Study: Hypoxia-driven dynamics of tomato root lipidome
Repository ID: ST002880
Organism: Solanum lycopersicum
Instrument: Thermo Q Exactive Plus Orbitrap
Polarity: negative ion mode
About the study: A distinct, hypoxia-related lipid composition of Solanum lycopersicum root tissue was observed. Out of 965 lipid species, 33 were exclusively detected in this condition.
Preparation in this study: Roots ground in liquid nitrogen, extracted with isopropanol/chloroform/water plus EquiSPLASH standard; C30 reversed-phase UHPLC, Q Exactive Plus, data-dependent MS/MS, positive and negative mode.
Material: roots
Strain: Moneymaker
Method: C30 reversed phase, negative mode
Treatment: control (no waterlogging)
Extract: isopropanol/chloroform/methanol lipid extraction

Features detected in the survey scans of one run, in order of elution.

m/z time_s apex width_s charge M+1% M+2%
247.8796 5 8.7e4 14 - - -
131.9144 7 4.8e5 3 - - -
130.9277 8 2.7e5 11 - - -
417.8759 8 2.1e5 22 - - -
100.9245 8 5.9e5 3 - - -
100.9245 11 5.4e5 3 - - -
131.9144 11 4.6e5 8 - - -
115.9154 11 1.0e5 6 - - -
115.9605 13 1.0e5 13 - - -
190.9276 13 5.8e5 38 - - -
225.8969 13 7.4e4 3 - - -
100.9245 15 5.3e5 6 - - -
117.9238 15 1.3e5 25 - - -
144.9173 15 1.0e5 5 - - -
116.9237 15 6.7e4 27 - - -
115.9153 16 9.7e4 10 - - -
115.8794 16 1.1e5 4 - - -
144.8652 16 1.0e5 7 - - -
100.9245 19 4.3e5 1 - - -
134.9206 19 1.2e5 16 - - -
144.9784 19 9.2e4 18 - - -
144.9167 20 1.1e5 16 - - -
115.9152 20 1.0e5 7 - - -
115.8784 20 8.9e4 7 - - -
144.8651 20 8.8e4 10 - - -
134.8934 21 5.3e5 6 - - -
173.0810 21 3.8e5 4 - - -
131.0338 21 2.9e5 4 - - -
117.0180 21 2.8e5 4 - - -
159.0652 21 2.4e5 4 - - -
137.0233 21 2.2e5 4 - - -
193.0345 21 1.4e5 4 - - -
207.0505 21 1.2e5 4 - - -
293.1760 21 1.2e5 5 1 20 -
201.1127 21 9.1e4 4 - - -
158.9900 21 8.5e4 4 - - -
112.9802 21 7.7e4 9 - - -
223.0455 21 7.2e4 4 - - -
205.8390 21 7.2e4 4 - - -
115.8797 26 8.6e4 10 - - -
100.9245 27 4.3e5 10 - - -
115.9152 28 9.2e4 14 - - -
144.9164 28 9.4e4 15 - - -
225.8969 32 1.8e5 2 - - -
227.8940 32 7.0e4 4 - - -
215.8681 32 6.9e4 2 - - -
144.9164 33 9.7e4 12 - - -
117.9177 33 3.5e5 9 - - -
131.9144 33 3.5e5 7 - - -
134.9206 33 1.1e5 22 - - -
115.8797 33 8.1e4 6 - - -
148.9379 33 8.7e4 19 - - -
115.9154 33 7.5e4 6 - - -
144.9795 33 7.4e4 6 - - -
118.9314 33 6.6e4 21 - - -
100.9245 35 4.0e5 9 - - -
134.8934 37 3.6e5 14 - - -
115.9153 37 8.1e4 9 - - -
117.9177 39 3.5e5 6 - - -
146.9222 39 2.1e5 23 - - -
115.8784 40 7.1e4 8 - - -
115.9152 42 9.1e4 10 - - -
115.8797 43 8.4e4 3 - - -
144.8669 43 8.3e4 4 - - -
131.9144 43 3.4e5 6 - - -
147.9201 43 1.6e5 16 - - -
115.9597 43 8.4e4 11 - - -
100.9245 44 3.9e5 3 - - -
144.9167 44 1.0e5 14 - - -
144.9785 44 8.3e4 9 1 13 -
146.9375 46 9.3e4 15 - - -
144.9799 46 6.6e4 4 - - -
100.9245 49 5.1e5 8 - - -
135.8936 50 5.7e5 4 - - -
131.9144 50 4.3e5 8 - - -
132.8990 50 2.7e5 4 - - -
183.8971 51 1.7e5 15 - - -
251.8852 51 1.4e5 9 - - -
320.0319 51 1.2e5 16 - - -
260.9163 51 1.0e5 17 - - -
391.0804 53 5.6e5 6 - - -
316.9480 53 5.4e5 6 - - -
120.9263 53 5.3e5 8 - - -
296.8904 53 5.1e5 6 - - -
355.1031 53 4.7e5 9 1 22 -
160.9145 53 4.3e5 8 - - -
332.9220 53 4.3e5 8 - - -
312.8645 53 4.3e5 6 - - -
111.0074 53 4.3e5 13 - - -
659.2172 53 4.2e5 6 1 42 -
220.8707 53 4.0e5 6 - - -
157.0496 53 3.9e5 13 - - -
186.9174 53 3.7e5 8 - - -
623.2398 53 3.6e5 13 - - -
256.9028 53 3.5e5 6 - - -
162.9115 53 3.4e5 6 - - -
365.0182 53 3.3e5 6 - - -
246.8738 53 3.1e5 6 - - -
304.8327 53 2.9e5 8 - - -
145.0131 53 2.9e5 11 - - -
421.0911 53 2.8e5 6 - - -
282.1137 53 2.8e5 11 - - -
459.1644 53 2.8e5 9 - - -
374.1246 53 2.7e5 9 - - -
350.0507 53 2.1e5 6 - - -
669.2457 53 2.1e5 13 - - -
242.0245 53 2.0e5 9 - - -
324.8903 53 1.9e5 6 - - -
338.8670 53 1.8e5 8 - - -
390.8809 53 1.8e5 6 - - -
132.8666 53 1.7e5 13 - - -
129.9745 53 1.6e5 6 - - -
348.8961 53 1.5e5 8 - - -
127.0364 53 1.5e5 8 - - -
255.0279 53 1.5e5 9 - - -
296.0624 53 1.5e5 6 - - -
260.8509 53 1.3e5 6 - - -
400.9093 53 1.3e5 6 - - -
320.8067 53 1.2e5 6 - - -
198.0401 53 1.2e5 11 - - -
510.1538 53 1.1e5 6 - - -
365.1090 53 1.1e5 6 - - -
173.8681 53 1.1e5 8 - - -
176.8886 53 1.1e5 6 - - -
262.8482 53 1.0e5 6 - - -
211.0607 53 9.3e4 11 - - -
225.0613 53 9.2e4 11 - - -
266.9327 53 9.1e4 6 - - -
406.8545 53 9.0e4 6 - - -
447.1508 53 8.9e4 11 - - -
257.0889 53 8.9e4 6 - - -
274.0393 53 7.3e4 6 - - -
322.8933 54 6.0e5 6 - - -
348.0540 54 5.7e5 6 - - -
244.8767 54 5.5e5 6 - - -
469.1934 54 4.5e5 11 - - -
112.9808 54 3.6e5 6 - - -
309.1194 54 3.6e5 9 - - -
371.0986 54 3.5e5 9 - - -
314.8617 54 3.5e5 9 - - -
299.0904 54 3.3e5 9 - - -
228.9932 54 3.3e5 9 - - -
131.0337 54 3.3e5 14 - - -
112.9462 54 3.2e5 7 - - -
261.1344 54 3.1e5 11 - - -
385.1143 54 3.0e5 9 1 23 -
119.9457 54 2.8e5 6 - - -
186.1128 54 2.7e5 13 - - -
250.0567 54 2.7e5 9 - - -
365.1375 54 2.6e5 9 - - -
112.9884 54 2.6e5 13 - - -
363.0668 54 2.5e5 6 - - -
137.0343 54 2.5e5 11 - - -
296.0823 54 2.4e5 9 - - -
359.0777 54 2.2e5 6 - - -
555.1641 54 1.9e5 6 - - -
431.1925 54 1.8e5 8 - - -
345.0748 54 1.7e5 6 - - -
196.0245 54 1.7e5 11 - - -
226.0120 54 1.6e5 8 - - -
401.1095 54 1.5e5 8 - - -
204.0508 54 1.5e5 9 - - -
215.0324 54 1.4e5 8 - - -
565.1928 54 1.4e5 11 - - -
461.1611 54 1.3e5 9 - - -
378.1116 54 1.2e5 6 - - -
336.0522 54 1.2e5 6 - - -
272.8772 54 1.1e5 8 - - -
319.1322 54 1.1e5 8 - - -
187.0604 54 1.1e5 14 - - -
265.0567 54 1.0e5 6 - - -
255.0908 54 1.0e5 8 - - -
323.1350 54 9.5e4 8 - - -
115.0023 54 8.8e4 11 - - -
298.1085 54 8.7e4 8 - - -
173.0447 54 7.6e4 9 - - -
433.2079 54 7.3e4 9 - - -
169.0496 54 6.9e4 11 - - -
113.0226 56 2.9e5 17 - - -
167.0201 56 1.2e5 11 - - -
152.9950 56 8.9e4 6 - - -
357.1069 57 1.6e5 9 - - -
333.1933 57 1.1e5 14 - - -
470.1718 57 9.3e4 6 - - -
456.0653 57 8.2e4 11 - - -
145.0496 59 5.9e5 13 - - -
159.0652 59 5.7e5 13 - - -
278.0883 59 5.7e5 13 - - -
147.0652 59 4.2e5 13 - - -
130.9429 59 4.1e5 8 - - -
227.0922 59 3.5e5 13 - - -
177.0185 59 3.5e5 8 - - -
410.0754 59 3.4e5 13 - - -
172.0242 59 3.3e5 13 - - -
249.0615 59 3.3e5 13 - - -
214.1444 59 3.1e5 11 - - -
243.1236 59 3.0e5 8 - - -
301.0717 59 3.0e5 11 - - -
163.0238 59 2.9e5 22 - - -
270.0564 59 2.6e5 11 - - -
